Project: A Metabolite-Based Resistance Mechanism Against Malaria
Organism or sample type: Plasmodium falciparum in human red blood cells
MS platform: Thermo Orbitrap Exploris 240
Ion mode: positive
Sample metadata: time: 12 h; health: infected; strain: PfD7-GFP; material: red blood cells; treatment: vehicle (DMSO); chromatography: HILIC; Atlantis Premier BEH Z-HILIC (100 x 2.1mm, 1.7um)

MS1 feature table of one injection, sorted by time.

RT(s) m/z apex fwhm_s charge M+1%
936 887.1733 2.0e5 12 - -
936 886.5239 1.3e5 11 - -
937 847.0522 3.5e5 53 - -
937 799.7351 2.7e5 14 - -
937 805.7924 1.9e5 19 - -
937 845.6631 1.6e5 15 3 87
937 892.5865 1.3e5 13 - -
938 759.2508 4.1e5 5 - -
938 850.1127 3.8e5 4 - -
938 795.4208 2.5e5 4 - -
938 892.8205 2.2e5 22 - -
938 888.9387 2.1e5 24 - -
938 760.0474 2.0e5 9 - -
938 836.9963 1.3e5 9 - -
938 93.4574 1.2e5 22 - -
939 842.0003 4.1e5 5 - -
939 798.3146 4.1e5 6 - -
939 892.9374 3.9e5 11 - -
939 802.2607 3.7e5 6 - -
939 796.5262 3.5e5 11 - -
939 800.2071 3.4e5 6 - -
939 890.2348 3.0e5 9 - -
939 723.3351 2.9e5 13 - -
939 795.5253 2.8e5 8 - -
939 321.6996 2.7e5 8 - -
939 758.3002 2.3e5 6 - -
939 799.6836 2.2e5 19 - -
939 849.2732 1.7e5 10 - -
939 758.2505 1.7e5 8 - -
939 849.4404 1.3e5 11 - -
939 804.9452 1.3e5 6 - -
939 887.5849 1.2e5 7 - -
940 802.2071 2.4e5 28 - -
940 298.1867 2.2e5 8 - -
940 892.4702 2.0e5 18 - -
940 887.5268 1.9e5 28 - -
940 721.5734 1.6e5 8 - -
940 888.4081 3.4e5 7 - -
940 896.6433 2.8e5 28 - -
940 795.3135 2.5e5 8 - -
940 846.5521 2.4e5 10 - -
940 848.1076 1.8e5 26 - -
940 758.3503 1.8e5 15 - -
940 800.5254 1.6e5 7 - -
940 847.1086 1.5e5 14 - -
940 795.4728 1.5e5 8 - -
941 799.0512 5.4e5 5 - -
941 794.7347 3.8e5 8 - -
941 837.8305 3.1e5 14 - -
941 758.1503 2.7e5 15 - -
941 758.4505 2.5e5 15 - -
941 885.4071 2.4e5 13 - -
941 894.2300 2.3e5 20 - -
941 765.5041 1.7e5 6 - -
941 847.2149 1.2e5 6 - -
942 844.7746 2.8e5 28 - -
942 844.8300 2.6e5 11 - -
942 887.7610 2.2e5 10 - -
942 889.4677 2.1e5 32 - -
942 758.1002 2.0e5 11 - -
942 757.7516 1.9e5 10 - -
942 837.1649 1.8e5 6 - -
942 889.0565 1.8e5 6 - -
942 800.3657 1.5e5 11 - -
943 846.9975 4.9e5 8 - -
943 721.5253 4.0e5 8 - -
943 843.2752 3.0e5 18 - -
943 723.1912 2.9e5 28 - -
943 799.7870 2.5e5 25 - -
943 798.4210 2.4e5 11 - -
943 838.5537 2.2e5 26 - -
943 794.5242 1.8e5 7 - -
943 792.1014 1.8e5 8 - -
943 845.6042 1.7e5 10 - -
943 886.2304 1.3e5 14 - -
944 838.3322 2.3e5 6 - -
944 896.2898 1.8e5 14 - -
944 894.3494 1.6e5 18 - -
945 799.9968 4.3e5 10 - -
945 887.2909 3.7e5 16 - -
945 798.4718 3.3e5 6 - -
945 844.2182 3.2e5 6 - -
945 796.6846 2.5e5 9 - -
945 805.5296 1.9e5 9 - -
945 896.9384 1.4e5 15 - -
946 723.2393 3.3e5 17 - -
946 888.4673 3.0e5 12 - -
946 842.8326 3.0e5 30 - -
946 723.4306 2.5e5 6 - -
946 794.2082 2.1e5 13 - -
946 844.9406 2.0e5 6 - -
946 885.3529 2.0e5 6 - -
946 892.4097 2.0e5 4 - -
947 757.6513 4.3e5 17 - -
947 779.6998 4.1e5 6 - -
947 846.6070 3.9e5 17 - -
947 798.7376 3.7e5 3 - -
947 890.2335 3.7e5 6 - -
947 765.4028 3.3e5 15 - -
947 800.5766 3.1e5 11 - -
947 858.2815 2.7e5 17 - -
947 797.6845 2.7e5 9 - -
947 802.1546 2.4e5 13 - -
947 759.6520 2.4e5 13 - -
947 756.3487 2.1e5 12 - -
948 805.5831 4.7e5 7 - -
948 837.3861 4.6e5 10 - -
948 798.2109 4.1e5 5 - -
948 837.1048 4.1e5 6 - -
948 839.8319 3.7e5 16 3 95
948 721.0485 3.4e5 12 - -
948 798.6317 2.7e5 20 - -
948 846.6623 2.6e5 8 - -
948 888.7033 2.5e5 4 - -
948 813.2150 2.5e5 6 - -
948 88.5679 2.4e5 55 - -
948 887.6443 2.2e5 18 - -
948 887.9390 2.2e5 27 - -
948 756.9493 2.1e5 10 - -
949 846.7171 5.5e5 7 - -
949 888.2321 4.7e5 15 - -
949 797.5799 4.5e5 11 - -
949 888.2911 4.3e5 13 1 48
949 837.2748 3.9e5 10 - -
949 805.6864 3.7e5 9 - -
949 850.4477 3.6e5 11 - -
949 885.5768 3.5e5 11 - -
949 800.2609 3.4e5 30 - -
949 839.4411 3.1e5 16 3 151
949 842.9995 2.9e5 10 3 204
949 170.1172 2.8e5 89 - -
949 836.3866 2.7e5 8 - -
949 836.3290 2.4e5 6 - -
949 892.2360 2.4e5 14 - -
949 98.9744 2.3e5 26 - -
949 794.9451 2.3e5 19 - -
949 893.6448 2.3e5 10 - -
949 758.2004 2.3e5 7 - -
949 779.3347 1.5e5 10 - -
950 838.9974 5.5e5 6 - -
950 756.5500 5.0e5 5 - -
950 850.3926 4.7e5 12 - -
950 894.2897 3.5e5 11 - -
950 93.4698 3.3e5 60 - -
950 93.4759 3.3e5 69 - -
950 666.0694 3.3e5 9 - -
950 890.1172 3.0e5 8 - -
950 837.2187 2.9e5 15 - -
950 892.3518 2.9e5 29 - -
950 98.9810 2.4e5 17 - -
950 762.2973 2.2e5 18 - -
950 98.9614 2.2e5 39 - -
950 892.7607 2.2e5 8 - -
950 843.2193 2.0e5 12 - -
950 98.9875 1.7e5 7 - -
950 849.2181 1.6e5 7 - -
950 503.3178 1.5e5 6 - -
951 857.3678 4.7e5 5 - -
951 896.5847 4.6e5 11 - -
951 795.9978 4.3e5 13 - -
951 805.6349 3.9e5 12 - -
951 802.3654 3.6e5 18 - -
951 896.7604 3.4e5 25 - -
951 857.5688 3.3e5 29 - -
951 888.8214 3.0e5 27 - -
951 857.6685 2.9e5 20 - -
951 798.9455 2.8e5 12 - -
951 93.4945 2.7e5 83 - -
951 795.2086 2.6e5 14 - -
951 896.8782 2.3e5 24 - -
951 804.4173 2.3e5 10 - -
951 839.5539 2.3e5 22 3 105
951 721.5739 2.0e5 6 - -
951 886.1142 1.7e5 9 - -
951 93.4574 1.6e5 41 - -
951 651.1150 1.6e5 7 - -
952 838.6099 4.9e5 8 3 109
952 756.2996 4.2e5 13 - -
952 838.4416 3.6e5 19 3 172
952 896.7018 3.6e5 30 - -
952 794.1551 3.4e5 15 - -
952 840.7754 3.4e5 15 - -
952 843.0546 3.0e5 13 - -
952 890.0570 2.9e5 32 - -
952 887.5255 2.8e5 5 - -
952 805.4221 2.4e5 17 - -
952 759.1497 2.2e5 13 - -
952 893.5870 2.0e5 20 - -
952 896.0562 1.9e5 8 - -
952 800.3141 1.9e5 12 - -
952 886.2893 1.9e5 6 - -
952 754.9493 1.6e5 9 - -
952 93.5068 1.5e5 14 - -
952 98.9548 1.5e5 14 - -
952 848.9918 1.4e5 5 - -
952 669.0782 1.4e5 7 - -
952 893.1170 5.2e5 9 - -
952 893.0568 5.1e5 19 - -
952 756.4499 4.8e5 23 - -
952 841.9433 4.6e5 24 - -
